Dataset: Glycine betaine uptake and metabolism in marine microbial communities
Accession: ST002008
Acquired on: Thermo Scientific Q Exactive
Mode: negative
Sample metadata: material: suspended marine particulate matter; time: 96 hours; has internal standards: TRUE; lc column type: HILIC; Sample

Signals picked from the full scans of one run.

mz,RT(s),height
238.879,829,1.1e5
108.019,830,1.7e5
103.998,831,4.9e5
88.003,831,1.6e5
238.945,832,4.3e5
336.859,832,3.7e5
142.972,832,3.0e5
138.970,832,2.4e5
61.007,832,2.1e5
135.944,832,1.2e5
98.966,833,2.2e5
434.813,834,1.4e5
136.939,836,6.8e5
227.946,838,3.9e5
339.904,838,2.4e5
316.861,839,4.3e5
174.937,839,3.8e5
314.877,840,6.7e5
61.027,840,5.1e5
60.947,840,4.5e5
218.905,840,4.3e5
198.918,840,4.0e5
84.008,840,3.6e5
505.856,840,2.5e5
213.073,840,2.3e5
95.951,841,3.3e5
81.952,842,4.2e5
227.941,842,3.2e5
100.959,843,4.7e5
115.075,843,4.0e5
96.909,844,7.0e5
216.897,844,5.7e5
152.917,844,3.6e5
198.927,844,3.3e5
65.013,845,7.6e5
82.029,845,6.7e5
136.051,845,6.0e5
134.035,845,4.8e5
97.008,845,4.6e5
123.055,845,4.4e5
88.003,845,2.8e5
176.997,845,7.1e5
118.040,845,6.0e5
189.078,845,3.5e5
232.874,847,3.2e5
157.123,848,3.7e5
91.021,848,2.7e5
87.044,849,4.4e5
115.039,849,2.2e5
227.942,850,2.4e5
68.994,852,2.2e5
63.999,852,1.8e5
98.966,853,2.7e5
61.037,854,1.5e5
114.935,856,2.0e5
198.078,857,1.7e5
72.992,857,1.5e5
196.885,858,3.0e5
220.939,858,2.1e5
434.813,858,1.8e5
141.000,858,1.3e5
101.023,859,1.7e5
100.039,859,1.1e5
336.859,860,4.2e5
238.879,860,1.1e5
65.013,862,7.8e5
68.013,862,7.0e5
108.019,862,3.1e5
97.040,862,2.0e5
125.034,862,1.7e5
171.138,863,1.8e5
63.999,863,1.7e5
61.027,864,3.4e5
149.008,864,1.7e5
242.904,864,1.3e5
260.874,864,1.2e5
184.007,865,3.0e5
176.932,865,1.9e5
128.967,865,1.3e5
131.035,866,6.8e5
136.051,866,6.1e5
122.035,866,6.1e5
120.056,866,6.0e5
134.035,866,5.9e5
121.051,866,5.6e5
157.051,866,4.9e5
130.040,866,4.5e5
150.066,866,4.2e5
133.051,866,4.0e5
147.067,866,3.2e5
93.008,866,2.5e5
99.019,866,2.3e5
158.934,866,2.3e5
138.066,866,2.1e5
121.040,866,1.8e5
119.024,866,1.7e5
137.035,866,1.5e5
148.051,867,6.0e5
163.062,867,5.2e5
89.023,867,1.2e5
96.969,868,5.6e5
114.935,868,1.9e5
80.011,868,1.8e5
60.870,869,7.9e5
143.107,869,2.4e5
189.040,870,1.9e5
129.091,870,1.4e5
72.008,871,1.7e5
87.019,871,1.3e5
100.039,872,1.6e5
72.992,872,1.3e5
116.933,872,1.0e5
141.000,872,9.6e4
60.870,874,7.8e5
61.005,874,2.6e5
224.906,874,1.7e5
82.029,875,5.8e5
96.008,875,2.1e5
65.013,876,7.9e5
68.013,876,7.3e5
131.035,876,7.1e5
134.035,876,7.0e5
121.051,876,6.9e5
122.035,876,6.9e5
159.067,876,6.8e5
171.067,876,6.5e5
110.035,876,6.0e5
66.009,876,5.9e5
82.040,876,5.6e5
186.078,876,5.5e5
157.051,876,5.2e5
107.043,876,4.4e5
118.040,876,4.3e5
107.024,876,4.2e5
175.062,876,4.2e5
138.066,876,4.1e5
123.055,876,4.1e5
150.066,876,4.1e5
162.067,876,4.0e5
111.055,876,3.7e5
198.078,876,3.7e5
147.067,876,3.5e5
177.078,876,3.4e5
108.019,876,3.4e5
125.035,876,3.1e5
90.009,876,3.0e5
121.040,876,3.0e5
202.073,876,2.9e5
65.997,876,2.6e5
173.083,876,2.4e5
149.046,876,2.3e5
97.040,876,2.1e5
111.019,876,2.0e5
93.008,876,2.0e5
152.046,876,2.0e5
160.051,876,2.0e5
134.071,876,1.9e5
172.976,876,1.2e5
164.046,876,1.2e5
61.005,877,3.1e5
60.979,877,2.7e5
175.024,880,2.4e5
117.928,880,1.1e5
61.027,881,3.2e5
129.055,881,9.9e4
214.080,882,1.7e5
282.897,882,9.8e4
171.138,884,1.2e5
116.933,885,1.1e5
264.900,886,1.6e5
60.016,887,1.2e5
76.990,888,1.1e5
199.170,888,7.8e4
60.870,889,6.4e5
141.000,889,9.1e4
240.871,890,1.5e5
60.967,891,5.9e5
61.002,891,4.5e5
61.027,891,2.9e5
137.940,891,1.0e5
100.003,891,8.6e4
210.059,892,1.6e5
171.067,893,8.0e5
134.035,893,7.1e5
157.051,893,6.9e5
130.040,893,6.8e5
133.051,893,6.7e5
150.066,893,6.6e5
175.062,893,5.4e5
147.067,893,5.1e5
90.009,893,4.9e5
124.051,893,4.6e5
187.062,893,4.0e5
121.040,893,3.7e5
110.035,893,3.6e5
160.051,893,3.5e5
108.019,893,3.5e5
172.062,893,3.4e5
93.008,893,3.3e5
161.046,893,3.1e5
